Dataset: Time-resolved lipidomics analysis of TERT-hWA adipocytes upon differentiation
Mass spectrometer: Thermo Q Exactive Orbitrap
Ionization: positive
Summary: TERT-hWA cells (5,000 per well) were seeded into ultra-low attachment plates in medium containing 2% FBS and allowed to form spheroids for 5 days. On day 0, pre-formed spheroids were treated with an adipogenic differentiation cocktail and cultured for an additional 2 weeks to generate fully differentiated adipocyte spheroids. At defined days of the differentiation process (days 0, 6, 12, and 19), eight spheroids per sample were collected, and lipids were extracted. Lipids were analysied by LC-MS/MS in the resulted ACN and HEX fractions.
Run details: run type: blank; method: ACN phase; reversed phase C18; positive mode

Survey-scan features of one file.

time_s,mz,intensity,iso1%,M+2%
457,698.792,5.4e4,-,-
457,674.775,4.3e4,-,-
457,404.265,3.3e4,-,-
457,557.864,3.0e4,-,-
460,444.405,1.0e5,-,-
460,472.438,8.2e4,-,-
463,496.827,3.5e4,-,-
463,564.816,3.0e4,-,-
465,893.686,5.4e4,-,-
465,326.254,3.9e4,-,-
465,808.752,3.5e4,-,-
465,672.526,2.7e4,-,-
468,535.456,1.2e5,-,-
468,648.463,5.6e4,-,-
468,360.851,5.5e4,-,-
468,327.382,3.0e4,-,-
468,283.175,3.0e4,-,-
468,311.185,2.9e4,-,-
468,330.228,2.9e4,-,-
471,562.484,6.6e4,-,-
471,368.872,3.4e4,-,-
471,431.239,2.8e4,-,-
473,463.319,7.5e4,-,-
473,964.785,3.9e4,-,-
473,302.233,3.5e4,-,-
473,546.344,3.1e4,-,-
473,844.794,3.0e4,-,-
473,317.886,3.0e4,-,-
473,364.811,2.6e4,-,-
476,873.623,5.4e4,72,-
476,820.779,4.3e4,-,-
476,330.264,3.3e4,-,-
479,448.437,6.2e4,-,-
479,777.813,3.2e4,-,-
484,476.906,3.1e4,-,-
487,307.857,2.7e4,-,-
489,592.552,5.1e4,-,-
489,336.238,3.6e4,-,-
489,830.809,3.3e4,-,-
489,486.798,3.1e4,-,-
492,537.357,7.5e4,-,-
495,430.390,2.9e4,-,-
495,352.248,2.8e4,-,-
495,508.858,2.6e4,-,-
497,393.340,9.3e4,-,-
497,283.973,2.7e4,-,-
497,297.131,2.7e4,-,-
497,366.264,2.4e4,-,-
500,445.335,4.9e4,-,-
500,513.336,4.4e4,-,-
500,371.102,4.0e4,-,-
500,316.249,3.5e4,-,-
500,399.251,3.3e4,-,-
500,273.139,3.0e4,-,-
500,480.159,2.9e4,-,-
500,344.207,2.9e4,-,-
500,359.859,2.9e4,-,-
503,284.222,2.8e4,-,-
506,431.238,3.4e4,-,-
506,476.906,3.1e4,-,-
506,265.143,2.9e4,-,-
511,576.467,9.8e4,-,-
511,280.212,2.5e4,-,-
514,724.508,1.0e5,43,-
514,569.386,7.9e4,-,-
514,679.450,5.8e4,-,-
514,701.432,3.4e4,-,-
514,283.191,3.1e4,-,-
514,554.786,2.8e4,-,-
516,730.539,4.1e4,-,-
516,696.477,4.1e4,-,-
519,548.526,6.1e4,-,-
519,803.544,3.2e4,-,-
519,322.296,3.0e4,-,-
522,340.358,4.6e4,-,-
522,330.301,3.2e4,-,-
522,830.809,3.2e4,-,-
522,319.285,2.7e4,-,-
525,404.411,5.4e4,-,-
525,283.973,2.5e4,-,-
527,404.265,3.0e4,-,-
527,392.266,2.9e4,-,-
533,489.395,4.7e4,-,-
533,534.453,3.8e4,-,-
533,253.216,3.0e4,-,-
533,308.207,2.9e4,-,-
533,482.288,2.5e4,-,-
535,603.406,8.8e4,-,-
535,625.387,6.5e4,-,-
535,648.464,6.2e4,-,-
535,481.474,5.9e4,-,-
535,511.377,5.7e4,-,-
535,808.754,3.5e4,-,-
535,367.173,3.1e4,-,-
535,385.874,3.0e4,-,-
535,526.532,2.8e4,-,-
535,346.032,2.5e4,-,-
538,280.212,2.5e4,-,-
541,480.159,3.0e4,-,-
541,902.752,2.7e4,-,-
